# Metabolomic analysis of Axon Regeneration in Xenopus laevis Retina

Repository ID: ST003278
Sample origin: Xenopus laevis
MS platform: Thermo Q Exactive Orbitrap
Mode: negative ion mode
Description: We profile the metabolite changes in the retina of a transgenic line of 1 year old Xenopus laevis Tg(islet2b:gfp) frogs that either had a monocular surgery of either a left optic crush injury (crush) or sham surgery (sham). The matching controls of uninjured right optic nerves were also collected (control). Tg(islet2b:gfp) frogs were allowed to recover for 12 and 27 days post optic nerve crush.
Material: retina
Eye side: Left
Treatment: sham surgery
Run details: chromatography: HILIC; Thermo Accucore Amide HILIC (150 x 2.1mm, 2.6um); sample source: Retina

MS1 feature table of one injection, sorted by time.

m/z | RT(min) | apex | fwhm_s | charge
248.9605 | 0.05 | 4.1e4 | 4 | -
137.0081 | 0.05 | 3.7e4 | 4 | -
384.9357 | 0.05 | 1.2e4 | 5 | -
422.2305 | 0.05 | 8.9e3 | 4 | -
332.9221 | 0.05 | 8.7e3 | 4 | -
132.8694 | 0.05 | 8.2e3 | 7 | -
234.7614 | 0.05 | 6.0e3 | 4 | -
238.9316 | 0.05 | 5.2e3 | 10 | -
145.9408 | 0.05 | 4.4e3 | 10 | -
225.8971 | 0.05 | 3.6e3 | 9 | -
265.8511 | 0.05 | 3.2e3 | 6 | -
125.8992 | 0.05 | 2.9e3 | 9 | -
93.0067 | 0.06 | 1.6e4 | 4 | -
102.9556 | 0.12 | 4.4e3 | 4 | -
138.8592 | 0.13 | 3.4e4 | 3 | -
180.8990 | 0.13 | 3.1e4 | 4 | -
68.9944 | 0.13 | 1.7e4 | 15 | -
159.8686 | 0.13 | 8.9e3 | 3 | -
181.8601 | 0.13 | 2.9e3 | 7 | -
789.4768 | 0.13 | 1.8e3 | 6 | -
187.8606 | 0.19 | 2.2e4 | 3 | -
189.8574 | 0.20 | 1.5e4 | 5 | -
159.8684 | 0.20 | 4.4e3 | 5 | -
144.9909 | 0.26 | 1.7e4 | 12 | -
107.9927 | 0.26 | 1.5e4 | 8 | -
181.8602 | 0.26 | 4.4e3 | 9 | -
189.8918 | 0.26 | 2.3e3 | 12 | -
190.9967 | 0.26 | 1.4e3 | 16 | -
138.8592 | 0.27 | 3.6e4 | 6 | -
993.5707 | 0.27 | 1.5e3 | 6 | -
197.9226 | 0.29 | 1.4e3 | 23 | -
180.9724 | 0.33 | 3.3e4 | 6 | -
102.9556 | 0.33 | 1.1e4 | 5 | -
138.9059 | 0.33 | 2.5e3 | 8 | -
132.8639 | 0.34 | 3.2e3 | 10 | -
193.8150 | 0.38 | 1.3e4 | 4 | -
112.9819 | 0.38 | 4.6e3 | 6 | -
262.9762 | 0.38 | 3.7e3 | 38 | -
789.4473 | 0.38 | 2.2e3 | 26 | -
180.9725 | 0.40 | 4.0e4 | 4 | -
107.9927 | 0.40 | 3.0e4 | 4 | -
139.0010 | 0.40 | 2.9e4 | 14 | -
128.9586 | 0.40 | 2.3e4 | 4 | -
142.8957 | 0.40 | 2.0e4 | 17 | -
189.9310 | 0.40 | 1.6e4 | 10 | -
186.1031 | 0.40 | 1.2e4 | 7 | -
381.1604 | 0.40 | 1.2e4 | 25 | 1
105.9593 | 0.40 | 9.9e3 | 6 | -
135.9700 | 0.40 | 9.6e3 | 9 | -
192.9283 | 0.40 | 6.4e3 | 8 | -
224.8034 | 0.40 | 6.4e3 | 7 | -
152.9246 | 0.40 | 5.5e3 | 12 | -
118.0036 | 0.40 | 4.9e3 | 25 | -
100.9038 | 0.40 | 4.2e3 | 31 | -
92.9268 | 0.40 | 3.4e3 | 10 | -
119.9459 | 0.40 | 3.2e3 | 7 | -
94.9238 | 0.40 | 2.6e3 | 6 | -
88.0028 | 0.40 | 2.3e3 | 7 | -
400.9097 | 0.40 | 2.1e3 | 18 | -
89.0232 | 0.40 | 2.1e3 | 10 | -
209.0614 | 0.40 | 1.9e3 | 22 | -
594.3226 | 0.40 | 1.4e3 | 18 | -
250.1117 | 0.41 | 3.6e3 | 29 | -
68.9944 | 0.43 | 1.4e4 | 13 | -
418.0811 | 0.43 | 2.8e3 | 16 | -
208.9875 | 0.43 | 2.6e3 | 28 | -
264.1356 | 0.43 | 1.5e3 | 31 | -
84.9894 | 0.43 | 1.5e3 | 22 | -
98.9478 | 0.45 | 1.5e3 | 19 | -
167.8359 | 0.47 | 1.8e4 | 7 | -
181.8602 | 0.47 | 4.1e3 | 13 | -
245.8528 | 0.47 | 1.8e3 | 21 | -
247.8502 | 0.47 | 1.6e3 | 18 | -
135.9700 | 0.48 | 1.1e4 | 5 | -
789.4642 | 0.48 | 2.4e3 | 14 | -
172.9406 | 0.48 | 1.6e3 | 18 | -
305.9634 | 0.50 | 3.3e4 | 23 | -
137.0082 | 0.50 | 2.1e4 | 4 | -
128.9585 | 0.50 | 2.0e4 | 5 | -
142.8957 | 0.50 | 1.8e4 | 5 | -
193.8150 | 0.50 | 1.3e4 | 12 | -
93.0067 | 0.50 | 1.2e4 | 6 | -
176.8167 | 0.50 | 9.7e3 | 16 | -
105.9592 | 0.50 | 9.3e3 | 9 | -
138.0046 | 0.50 | 8.1e3 | 23 | -
173.0844 | 0.50 | 7.5e3 | 25 | -
211.0647 | 0.50 | 5.1e3 | 34 | -
118.0135 | 0.50 | 4.3e3 | 28 | -
104.9527 | 0.50 | 3.8e3 | 24 | -
158.8700 | 0.50 | 3.1e3 | 28 | -
260.1406 | 0.50 | 2.9e3 | 30 | -
287.0782 | 0.50 | 1.7e3 | 21 | -
248.8025 | 0.50 | 1.6e3 | 25 | -
254.9058 | 0.50 | 1.4e3 | 13 | -
236.0806 | 0.50 | 1.4e3 | 29 | -
190.8580 | 0.50 | 1.4e3 | 10 | -
144.9909 | 0.52 | 1.3e4 | 9 | -
98.9056 | 0.52 | 5.8e3 | 22 | -
352.0730 | 0.52 | 1.7e3 | 23 | -
139.8960 | 0.54 | 2.8e3 | 20 | -
336.0781 | 0.54 | 2.8e3 | 28 | -
87.7211 | 0.54 | 1.6e3 | 10 | -
139.0010 | 0.55 | 3.2e4 | 8 | -
132.8637 | 0.55 | 8.0e3 | 4 | -
258.0467 | 0.55 | 2.4e3 | 18 | -
260.9164 | 0.55 | 1.5e3 | 31 | -
387.0783 | 0.55 | 1.5e3 | 25 | -
224.0772 | 0.55 | 1.4e3 | 16 | -
135.9700 | 0.59 | 1.0e4 | 6 | -
132.8721 | 0.59 | 2.0e3 | 14 | -
321.1029 | 0.59 | 1.5e3 | 24 | -
298.9432 | 0.61 | 2.1e4 | 4 | -
178.9766 | 0.61 | 8.7e3 | 12 | -
307.9609 | 0.62 | 3.0e4 | 24 | 1
139.0010 | 0.62 | 2.8e4 | 5 | -
177.8648 | 0.62 | 2.2e4 | 28 | -
107.9927 | 0.62 | 1.9e4 | 12 | -
159.8686 | 0.62 | 1.7e4 | 24 | -
189.9310 | 0.62 | 1.7e4 | 8 | -
144.9909 | 0.62 | 1.4e4 | 6 | -
186.1031 | 0.62 | 1.3e4 | 15 | -
200.1189 | 0.62 | 1.2e4 | 25 | 1
179.9021 | 0.62 | 1.0e4 | 18 | -
91.0041 | 0.62 | 9.7e3 | 9 | -
194.9881 | 0.62 | 9.0e3 | 16 | -
386.0749 | 0.62 | 8.2e3 | 20 | -
87.0022 | 0.62 | 6.2e3 | 6 | -
224.8033 | 0.62 | 5.9e3 | 12 | -
222.0801 | 0.62 | 5.3e3 | 23 | -
148.9516 | 0.62 | 5.1e3 | 3 | -
118.9297 | 0.62 | 4.1e3 | 13 | -
391.1893 | 0.62 | 4.0e3 | 24 | -
156.0558 | 0.62 | 3.8e3 | 13 | -
232.1090 | 0.62 | 2.7e3 | 18 | -
520.9108 | 0.62 | 2.6e3 | 12 | -
267.7483 | 0.62 | 2.5e3 | 20 | -
91.0108 | 0.62 | 2.4e3 | 9 | -
316.8747 | 0.62 | 2.4e3 | 20 | -
196.8522 | 0.62 | 2.2e3 | 10 | -
263.1152 | 0.62 | 2.2e3 | 16 | -
311.9559 | 0.62 | 2.2e3 | 20 | -
265.8511 | 0.62 | 2.1e3 | 21 | -
237.8613 | 0.62 | 2.1e3 | 13 | -
174.9554 | 0.62 | 2.0e3 | 10 | -
134.8678 | 0.62 | 2.0e3 | 13 | -
160.8373 | 0.62 | 2.0e3 | 10 | -
156.8766 | 0.62 | 1.9e3 | 13 | -
102.9009 | 0.62 | 1.9e3 | 13 | -
135.0190 | 0.62 | 1.8e3 | 27 | -
219.0903 | 0.62 | 1.7e3 | 8 | -
240.9286 | 0.62 | 1.5e3 | 14 | -
193.8150 | 0.64 | 1.5e4 | 6 | -
236.0869 | 0.64 | 9.5e3 | 26 | -
192.9282 | 0.64 | 7.4e3 | 6 | -
171.8299 | 0.64 | 4.4e3 | 44 | -
328.1281 | 0.64 | 3.5e3 | 10 | -
167.8359 | 0.66 | 2.4e4 | 15 | -
107.9927 | 0.66 | 2.1e4 | 7 | -
102.9556 | 0.66 | 1.3e4 | 8 | -
82.9528 | 0.66 | 7.6e3 | 16 | -
181.8601 | 0.66 | 6.3e3 | 9 | -
179.8632 | 0.66 | 5.6e3 | 22 | -
187.8937 | 0.66 | 4.8e3 | 34 | -
194.8551 | 0.66 | 3.1e3 | 9 | -
240.8552 | 0.66 | 2.6e3 | 14 | -
315.8045 | 0.66 | 2.5e3 | 16 | -
352.8538 | 0.66 | 2.3e3 | 30 | -
81.9769 | 0.66 | 2.1e3 | 6 | -
498.7845 | 0.66 | 1.8e3 | 27 | -
142.8957 | 0.67 | 2.9e4 | 13 | -
191.8546 | 0.67 | 1.1e4 | 20 | -
248.8871 | 0.67 | 1.0e4 | 9 | -
134.8606 | 0.67 | 6.6e3 | 4 | -
316.8013 | 0.67 | 4.6e3 | 17 | -
146.8910 | 0.67 | 4.0e3 | 28 | -
139.8960 | 0.67 | 3.2e3 | 4 | -
154.9228 | 0.67 | 3.0e3 | 22 | -
100.9027 | 0.67 | 2.8e3 | 19 | -
308.7697 | 0.67 | 2.7e3 | 22 | -
160.8671 | 0.67 | 2.7e3 | 6 | -
306.7725 | 0.67 | 2.6e3 | 13 | -
127.8963 | 0.67 | 2.2e3 | 18 | -
134.8224 | 0.67 | 1.9e3 | 15 | -
172.9406 | 0.67 | 1.8e3 | 13 | -
158.8459 | 0.69 | 2.3e4 | 12 | -
227.7936 | 0.69 | 1.5e4 | 18 | -
178.8148 | 0.69 | 1.5e4 | 24 | -
182.8961 | 0.69 | 1.5e4 | 9 | -
214.1346 | 0.69 | 1.3e4 | 24 | -
135.9700 | 0.69 | 1.2e4 | 13 | -
219.0966 | 0.69 | 9.4e3 | 27 | -
214.8796 | 0.69 | 7.2e3 | 14 | -
244.8068 | 0.69 | 6.9e3 | 6 | -
186.0014 | 0.69 | 6.6e3 | 17 | -
256.0496 | 0.69 | 6.2e3 | 27 | -
188.9326 | 0.69 | 6.0e3 | 13 | -
125.8992 | 0.69 | 5.8e3 | 24 | -
312.7314 | 0.69 | 5.4e3 | 5 | -
197.8893 | 0.69 | 5.1e3 | 13 | -
314.7292 | 0.69 | 4.9e3 | 10 | -
